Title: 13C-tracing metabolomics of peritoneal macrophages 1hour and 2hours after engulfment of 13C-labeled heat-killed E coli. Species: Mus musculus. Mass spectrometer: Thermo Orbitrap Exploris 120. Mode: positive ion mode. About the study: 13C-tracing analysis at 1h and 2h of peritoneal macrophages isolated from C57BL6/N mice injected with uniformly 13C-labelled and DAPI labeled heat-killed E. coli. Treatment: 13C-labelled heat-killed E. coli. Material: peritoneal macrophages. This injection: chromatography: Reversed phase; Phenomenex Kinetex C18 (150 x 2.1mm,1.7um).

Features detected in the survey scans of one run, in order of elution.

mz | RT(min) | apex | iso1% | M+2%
458.384 | 2.58 | 9.6e4 | - | -
448.338 | 2.58 | 7.8e4 | - | -
765.556 | 2.59 | 3.0e5 | - | -
818.061 | 2.59 | 1.8e5 | - | -
480.405 | 2.59 | 1.3e5 | - | -
429.261 | 2.59 | 1.1e5 | - | -
455.393 | 2.59 | 7.4e4 | - | -
526.411 | 2.59 | 6.4e4 | - | -
898.555 | 2.59 | 6.1e4 | - | -
575.392 | 2.59 | 5.4e4 | - | -
600.469 | 2.59 | 2.7e5 | - | -
84.064 | 2.59 | 7.3e4 | - | -
820.584 | 2.59 | 6.9e4 | - | -
464.343 | 2.59 | 6.2e4 | - | -
904.477 | 2.59 | 5.5e4 | - | -
465.356 | 2.60 | 1.2e5 | - | -
754.063 | 2.60 | 1.0e5 | 51 | -
193.145 | 2.60 | 9.0e4 | - | -
415.043 | 2.60 | 8.7e4 | - | -
336.311 | 2.60 | 7.4e4 | - | -
746.569 | 2.60 | 6.1e4 | - | -
366.308 | 2.60 | 5.5e4 | - | -
556.442 | 2.61 | 3.5e5 | 32 | -
353.121 | 2.61 | 6.6e4 | - | -
391.319 | 2.61 | 2.4e5 | 24 | -
517.371 | 2.61 | 1.1e5 | - | -
533.382 | 2.61 | 8.6e4 | - | -
407.278 | 2.61 | 8.5e4 | - | -
703.614 | 2.61 | 5.6e4 | - | -
123.079 | 2.61 | 5.2e5 | - | -
140.082 | 2.61 | 4.9e5 | - | -
512.416 | 2.61 | 4.3e5 | 27 | -
548.301 | 2.61 | 3.5e5 | 40 | -
125.090 | 2.61 | 2.3e5 | - | -
553.256 | 2.61 | 1.8e5 | 38 | -
103.087 | 2.61 | 1.2e5 | - | -
76.039 | 2.61 | 1.1e5 | - | -
576.332 | 2.61 | 9.8e4 | - | -
176.093 | 2.61 | 8.9e4 | - | -
154.097 | 2.61 | 6.9e4 | - | -
309.326 | 2.61 | 6.9e4 | - | -
484.436 | 2.61 | 6.2e4 | - | -
127.087 | 2.61 | 6.1e4 | - | -
502.499 | 2.61 | 6.0e4 | - | -
170.092 | 2.61 | 5.9e4 | - | -
119.082 | 2.61 | 5.5e4 | - | -
181.108 | 2.61 | 5.4e4 | - | -
87.092 | 2.62 | 1.1e6 | - | -
128.118 | 2.62 | 1.1e6 | 6 | -
126.103 | 2.62 | 9.6e5 | - | -
110.071 | 2.62 | 9.6e5 | - | -
97.076 | 2.62 | 9.5e5 | - | -
111.092 | 2.62 | 7.7e5 | - | -
101.071 | 2.62 | 7.6e5 | - | -
112.087 | 2.62 | 6.6e5 | - | -
153.113 | 2.62 | 5.9e5 | - | -
163.098 | 2.62 | 5.0e5 | - | -
113.108 | 2.62 | 3.4e5 | - | -
167.129 | 2.62 | 3.3e5 | - | -
136.087 | 2.62 | 3.2e5 | - | -
140.118 | 2.62 | 2.8e5 | - | -
531.274 | 2.62 | 2.4e5 | 39 | -
95.061 | 2.62 | 2.1e5 | - | -
412.379 | 2.62 | 2.0e5 | 31 | -
114.103 | 2.62 | 1.9e5 | - | -
129.066 | 2.62 | 1.7e5 | - | -
98.072 | 2.62 | 1.7e5 | - | -
377.305 | 2.62 | 1.6e5 | - | -
101.108 | 2.62 | 1.5e5 | - | -
137.082 | 2.62 | 9.8e4 | - | -
139.098 | 2.62 | 9.0e4 | - | -
399.287 | 2.62 | 8.9e4 | - | -
96.068 | 2.62 | 8.8e4 | - | -
160.074 | 2.62 | 8.7e4 | - | -
462.328 | 2.62 | 6.7e4 | - | -
427.246 | 2.62 | 6.0e4 | - | -
457.372 | 2.62 | 5.6e4 | - | -
468.390 | 2.62 | 4.5e5 | 21 | -
433.329 | 2.62 | 2.7e5 | 26 | -
473.345 | 2.62 | 2.0e5 | - | -
456.405 | 2.62 | 1.8e5 | 35 | -
411.347 | 2.62 | 1.7e5 | - | -
778.062 | 2.62 | 9.8e4 | - | -
484.400 | 2.62 | 9.2e4 | - | -
82.048 | 2.62 | 6.8e4 | - | -
429.319 | 2.63 | 3.0e5 | - | -
437.363 | 2.63 | 1.3e5 | - | -
439.342 | 2.63 | 8.1e4 | - | -
424.363 | 2.63 | 4.0e5 | 26 | -
84.064 | 2.63 | 7.7e4 | - | -
309.279 | 2.63 | 7.5e4 | - | -
164.118 | 2.63 | 6.2e4 | - | -
380.337 | 2.64 | 2.7e5 | - | -
385.292 | 2.64 | 2.6e5 | - | -
114.128 | 2.64 | 1.2e5 | - | -
110.522 | 2.64 | 1.1e5 | - | -
563.429 | 2.64 | 7.0e4 | - | -
459.345 | 2.64 | 2.6e5 | - | -
363.310 | 2.64 | 8.4e4 | - | -
787.669 | 2.64 | 6.7e4 | - | -
177.147 | 2.64 | 6.0e4 | - | -
120.026 | 2.64 | 5.6e4 | - | -
528.426 | 2.64 | 5.4e4 | - | -
518.322 | 2.65 | 7.3e5 | - | -
706.584 | 2.65 | 1.6e5 | - | -
341.266 | 2.65 | 1.5e5 | - | -
336.311 | 2.65 | 1.1e5 | - | -
393.373 | 2.65 | 8.9e4 | - | -
311.164 | 2.65 | 7.4e4 | - | -
764.524 | 2.65 | 7.3e4 | - | -
703.615 | 2.65 | 5.6e4 | - | -
280.263 | 2.65 | 9.7e4 | - | -
369.336 | 2.65 | 9.3e4 | - | -
614.484 | 2.65 | 8.4e4 | - | -
319.284 | 2.65 | 6.8e4 | - | -
586.310 | 2.65 | 5.5e4 | - | -
396.347 | 2.66 | 5.1e5 | 22 | -
424.379 | 2.66 | 3.0e5 | 35 | -
816.704 | 2.66 | 6.3e4 | - | -
405.335 | 2.66 | 2.6e5 | - | -
393.336 | 2.66 | 1.9e5 | 36 | -
428.410 | 2.66 | 9.5e4 | - | -
373.346 | 2.66 | 9.2e4 | - | -
297.240 | 2.67 | 1.6e5 | - | -
427.318 | 2.67 | 9.9e4 | - | -
300.290 | 2.67 | 7.0e4 | - | -
110.522 | 2.67 | 1.2e5 | - | -
422.363 | 2.67 | 1.1e5 | - | -
200.093 | 2.67 | 9.4e4 | - | -
161.082 | 2.68 | 2.4e5 | - | -
128.118 | 2.68 | 1.1e6 | - | -
110.071 | 2.68 | 1.1e6 | - | -
87.092 | 2.68 | 1.0e6 | - | -
126.103 | 2.68 | 1.0e6 | - | -
97.076 | 2.68 | 9.4e5 | - | -
101.071 | 2.68 | 8.2e5 | - | -
111.092 | 2.68 | 7.9e5 | - | -
112.087 | 2.68 | 7.2e5 | - | -
101.035 | 2.68 | 5.2e5 | - | -
151.098 | 2.68 | 4.1e5 | - | -
149.082 | 2.68 | 2.5e5 | - | -
115.087 | 2.68 | 1.4e5 | - | -
101.108 | 2.68 | 1.2e5 | - | -
96.056 | 2.68 | 7.8e4 | - | -
361.310 | 2.68 | 5.9e4 | - | -
795.610 | 2.69 | 4.8e5 | - | -
769.593 | 2.69 | 4.6e5 | - | -
122.071 | 2.69 | 4.5e5 | - | -
136.087 | 2.69 | 3.3e5 | - | -
99.092 | 2.69 | 3.0e5 | - | -
741.527 | 2.69 | 3.0e5 | 29 | -
138.103 | 2.69 | 2.9e5 | - | -
113.108 | 2.69 | 2.8e5 | - | -
74.060 | 2.69 | 2.4e5 | - | -
519.325 | 2.69 | 1.9e5 | - | -
129.066 | 2.69 | 1.8e5 | - | -
109.076 | 2.69 | 1.5e5 | - | -
107.061 | 2.69 | 1.5e5 | - | -
761.594 | 2.69 | 1.5e5 | - | -
762.505 | 2.69 | 1.4e5 | 36 | -
70.065 | 2.69 | 1.4e5 | - | -
125.071 | 2.69 | 1.3e5 | - | -
131.082 | 2.69 | 1.2e5 | - | -
103.087 | 2.69 | 9.1e4 | - | -
114.092 | 2.69 | 7.9e4 | - | -
139.098 | 2.69 | 7.2e4 | - | -
222.171 | 2.69 | 6.8e4 | - | -
755.541 | 2.69 | 6.8e4 | - | -
658.511 | 2.69 | 5.5e4 | - | -
367.357 | 2.69 | 2.0e5 | 24 | -
130.533 | 2.69 | 1.2e5 | - | -
406.338 | 2.69 | 1.0e5 | - | -
479.372 | 2.69 | 9.6e4 | - | -
407.350 | 2.70 | 6.8e5 | 31 | -
152.082 | 2.70 | 7.9e4 | - | -
718.539 | 2.70 | 6.3e4 | - | -
155.129 | 2.70 | 3.3e5 | - | -
194.140 | 2.70 | 2.0e5 | - | -
351.325 | 2.70 | 1.4e5 | - | -
154.098 | 2.70 | 1.2e5 | - | -
216.151 | 2.70 | 7.8e4 | - | -
191.129 | 2.70 | 7.7e4 | - | -
435.382 | 2.70 | 6.6e4 | - | -
220.156 | 2.70 | 6.6e4 | - | -
399.348 | 2.70 | 5.5e4 | - | -
433.365 | 2.71 | 2.8e5 | 29 | -
726.543 | 2.71 | 2.1e5 | - | -
812.518 | 2.71 | 1.7e5 | - | -
409.368 | 2.71 | 1.7e5 | - | -
411.383 | 2.71 | 1.4e5 | - | -
431.350 | 2.71 | 9.2e5 | 30 | -
100.510 | 2.71 | 2.1e5 | - | -
477.356 | 2.71 | 1.6e5 | - | -
375.362 | 2.71 | 8.4e4 | - | -
190.159 | 2.71 | 5.7e4 | - | -
454.426 | 2.72 | 1.2e5 | - | -
126.103 | 2.73 | 7.8e5 | - | -
111.092 | 2.73 | 6.5e5 | - | -
101.071 | 2.73 | 5.4e5 | - | -
112.087 | 2.73 | 5.2e5 | - | -
207.018 | 2.73 | 2.6e5 | - | -
101.108 | 2.73 | 1.5e5 | - | -
383.352 | 2.73 | 1.4e5 | - | -
70.065 | 2.73 | 9.3e4 | - | -
142.134 | 2.73 | 9.2e4 | - | -
156.991 | 2.73 | 8.2e4 | - | -
472.400 | 2.73 | 5.5e4 | - | -
544.338 | 2.74 | 1.4e5 | - | -
727.546 | 2.74 | 1.1e5 | - | -
209.013 | 2.74 | 1.0e5 | - | -
311.295 | 2.74 | 7.6e4 | - | -
760.589 | 2.74 | 6.1e4 | - | -
352.291 | 2.74 | 8.2e5 | 46 | -
740.523 | 2.74 | 6.3e5 | - | -
522.356 | 2.74 | 5.8e5 | 33 | -
732.555 | 2.74 | 2.6e5 | - | -
141.983 | 2.74 | 1.9e5 | - | -
363.326 | 2.74 | 1.6e5 | - | -
415.318 | 2.74 | 1.4e5 | - | -
132.035 | 2.74 | 1.1e5 | - | -
165.991 | 2.74 | 8.7e4 | - | -
487.340 | 2.74 | 8.6e4 | - | -
521.383 | 2.74 | 8.2e4 | - | -
425.382 | 2.74 | 7.5e4 | - | -
726.059 | 2.74 | 6.2e4 | - | -
451.378 | 2.74 | 5.9e4 | - | -
526.447 | 2.74 | 5.9e4 | - | -
554.442 | 2.74 | 5.5e4 | - | -
790.537 | 2.74 | 9.9e5 | 51 | -
482.324 | 2.74 | 9.8e5 | 22 | -
794.606 | 2.74 | 9.7e5 | - | -
768.589 | 2.74 | 9.4e5 | - | -
78.175 | 2.74 | 4.4e5 | - | -
111.522 | 2.74 | 4.0e5 | - | -
85.395 | 2.74 | 2.8e5 | - | -
78.287 | 2.74 | 1.8e5 | - | -
91.505 | 2.74 | 1.8e5 | - | -
367.336 | 2.74 | 1.6e5 | - | -
504.306 | 2.74 | 1.6e5 | 27 | -
112.520 | 2.74 | 1.5e5 | - | -
796.614 | 2.74 | 1.4e5 | - | -
435.346 | 2.74 | 1.3e5 | - | -
85.507 | 2.74 | 1.3e5 | - | -
110.522 | 2.74 | 1.2e5 | - | -
466.389 | 2.74 | 1.0e5 | - | -
449.374 | 2.74 | 9.7e4 | - | -
512.431 | 2.74 | 8.0e4 | - | -
419.292 | 2.74 | 7.4e4 | - | -
658.511 | 2.74 | 5.9e4 | - | -
528.426 | 2.74 | 5.8e4 | - | -
445.366 | 2.74 | 5.6e4 | - | -
471.345 | 2.75 | 1.9e5 | - | -
80.037 | 2.75 | 1.5e5 | - | -
400.764 | 2.75 | 1.3e5 | - | -
501.355 | 2.75 | 1.2e5 | - | -
494.420 | 2.75 | 1.1e5 | - | -
227.201 | 2.75 | 7.1e4 | - | -
545.382 | 2.75 | 6.1e4 | - | -
487.361 | 2.75 | 5.9e4 | - | -
110.071 | 2.76 | 8.2e5 | - | -
97.076 | 2.76 | 6.5e5 | - | -
153.113 | 2.76 | 4.7e5 | - | -
165.114 | 2.76 | 3.1e5 | - | -
155.129 | 2.76 | 2.8e5 | - | -
167.129 | 2.76 | 2.7e5 | - | -
74.060 | 2.76 | 2.6e5 | - | -
169.145 | 2.76 | 1.8e5 | - | -
150.103 | 2.76 | 1.4e5 | - | -
208.156 | 2.76 | 1.2e5 | - | -
570.458 | 2.76 | 9.5e4 | - | -
193.145 | 2.76 | 8.5e4 | - | -
373.347 | 2.76 | 7.2e4 | - | -
188.093 | 2.76 | 6.8e4 | - | -
420.332 | 2.76 | 5.5e4 | - | -
87.092 | 2.77 | 8.0e5 | - | -
113.107 | 2.77 | 2.7e5 | - | -
120.026 | 2.77 | 7.2e4 | - | -
195.102 | 2.77 | 5.5e4 | - | -
114.017 | 2.77 | 8.9e4 | - | -
142.991 | 2.77 | 5.5e4 | - | -
526.432 | 2.78 | 1.5e5 | - | -
89.008 | 2.78 | 6.8e4 | - | -
98.014 | 2.78 | 6.5e4 | - | -
698.521 | 2.78 | 6.2e4 | - | -
554.176 | 2.78 | 3.5e5 | 36 | 24
110.522 | 2.78 | 1.6e5 | - | -
399.764 | 2.78 | 1.1e5 | - | -
559.132 | 2.78 | 1.1e5 | - | -
371.101 | 2.78 | 9.7e4 | - | -
482.405 | 2.79 | 1.8e5 | - | -
361.234 | 2.79 | 6.8e4 | - | -
443.334 | 2.80 | 1.4e5 | - | -
540.406 | 2.80 | 6.4e4 | - | -
817.560 | 2.80 | 5.6e4 | - | -
516.416 | 2.80 | 4.7e5 | 19 | -
438.379 | 2.80 | 1.9e5 | - | -
399.308 | 2.80 | 1.4e5 | - | -
813.522 | 2.80 | 9.5e4 | - | -
429.334 | 2.81 | 2.0e5 | 31 | -
394.353 | 2.81 | 2.0e5 | - | -
140.996 | 2.81 | 1.4e5 | - | -
703.477 | 2.81 | 1.0e5 | - | -
205.017 | 2.81 | 5.8e4 | - | -
90.507 | 2.81 | 3.6e5 | - | -
132.531 | 2.81 | 3.1e5 | - | -
110.522 | 2.81 | 1.4e5 | - | -
770.511 | 2.81 | 1.2e5 | 55 | -
389.341 | 2.81 | 6.0e4 | - | -
131.534 | 2.82 | 8.4e5 | - | -
553.369 | 2.82 | 3.6e5 | 35 | -
460.348 | 2.82 | 9.0e4 | - | -
534.435 | 2.82 | 7.8e4 | - | -
428.373 | 2.82 | 6.6e4 | - | -
455.393 | 2.82 | 6.1e4 | - | -
524.431 | 2.82 | 5.6e4 | - | -
411.740 | 2.82 | 1.1e5 | - | -
350.326 | 2.82 | 1.1e5 | - | -
559.397 | 2.82 | 7.3e4 | - | -
400.266 | 2.82 | 6.9e4 | - | -
521.384 | 2.82 | 6.7e4 | - | -
327.196 | 2.82 | 6.3e4 | - | -
517.409 | 2.82 | 5.5e4 | - | -
355.282 | 2.83 | 1.6e5 | - | -
333.300 | 2.83 | 9.7e4 | - | -
412.740 | 2.83 | 8.4e4 | - | -
547.397 | 2.83 | 6.7e4 | - | -
152.082 | 2.83 | 6.5e4 | - | -
461.360 | 2.84 | 5.7e5 | 27 | -
539.402 | 2.84 | 5.6e5 | - | -
539.391 | 2.84 | 3.6e5 | 48 | -
439.378 | 2.84 | 2.2e5 | 26 | -
767.542 | 2.84 | 1.6e5 | - | -
560.471 | 2.84 | 1.6e5 | 42 | -
529.387 | 2.84 | 7.9e4 | - | -
133.530 | 2.84 | 7.0e4 | - | -
112.112 | 2.84 | 6.5e4 | - | -
554.442 | 2.84 | 6.2e4 | - | -
788.521 | 2.84 | 6.2e4 | - | -
555.366 | 2.84 | 5.6e4 | - | -
162.128 | 2.84 | 5.6e4 | - | -
505.424 | 2.84 | 5.5e4 | - | -
748.528 | 2.84 | 6.0e5 | 55 | -
456.405 | 2.84 | 2.5e5 | 37 | -
70.065 | 2.84 | 1.3e5 | - | -
792.542 | 2.84 | 1.3e5 | - | -
733.558 | 2.84 | 1.2e5 | - | -
480.345 | 2.84 | 8.9e4 | - | -
510.415 | 2.84 | 7.2e4 | - | -
121.064 | 2.84 | 7.1e4 | - | -
224.988 | 2.84 | 6.7e4 | - | -
468.405 | 2.84 | 1.4e5 | - | -
442.389 | 2.84 | 1.1e5 | - | -
473.360 | 2.85 | 1.8e5 | - | -
112.520 | 2.85 | 1.7e5 | - | -
76.039 | 2.85 | 1.2e5 | - | -
96.068 | 2.85 | 9.9e4 | - | -
517.350 | 2.85 | 5.6e4 | - | -
766.539 | 2.85 | 2.8e5 | - | -
188.093 | 2.85 | 8.5e4 | - | -
219.135 | 2.85 | 7.4e4 | - | -
344.791 | 2.85 | 6.7e4 | - | -
282.279 | 2.86 | 1.1e6 | 20 | -
200.972 | 2.86 | 1.1e5 | - | -
202.109 | 2.86 | 1.6e5 | - | -
160.074 | 2.86 | 1.0e5 | - | -
110.522 | 2.86 | 9.8e4 | - | -
143.959 | 2.86 | 9.0e4 | - | -
220.156 | 2.86 | 8.8e4 | - | -
176.120 | 2.86 | 7.9e4 | - | -
164.101 | 2.86 | 6.6e4 | - | -
818.566 | 2.86 | 6.0e4 | - | -
411.383 | 2.87 | 5.6e4 | - | -
153.114 | 2.87 | 7.1e5 | 9 | -
122.071 | 2.87 | 4.6e5 | - | -
136.087 | 2.87 | 3.0e5 | - | -
451.378 | 2.87 | 1.1e5 | - | -
139.098 | 2.87 | 1.1e5 | - | -
103.087 | 2.87 | 1.1e5 | - | -
181.108 | 2.87 | 6.8e4 | - | -
373.346 | 2.87 | 5.8e4 | - | -
184.002 | 2.87 | 5.8e4 | - | -
87.092 | 2.88 | 1.1e6 | - | -
110.071 | 2.88 | 1.0e6 | - | -
111.092 | 2.88 | 1.0e6 | - | -
112.087 | 2.88 | 8.4e5 | - | -
101.071 | 2.88 | 7.7e5 | - | -
151.098 | 2.88 | 4.4e5 | - | -
167.129 | 2.88 | 4.4e5 | - | -
99.092 | 2.88 | 4.1e5 | - | -
138.103 | 2.88 | 4.1e5 | - | -
155.129 | 2.88 | 3.7e5 | - | -
113.108 | 2.88 | 3.5e5 | - | -
140.118 | 2.88 | 3.3e5 | - | -
152.118 | 2.88 | 2.6e5 | - | -
194.140 | 2.88 | 2.5e5 | - | -
125.107 | 2.88 | 2.3e5 | - | -
114.103 | 2.88 | 2.1e5 | - | -
115.050 | 2.88 | 2.0e5 | - | -
109.076 | 2.88 | 1.9e5 | - | -
150.103 | 2.88 | 1.8e5 | - | -
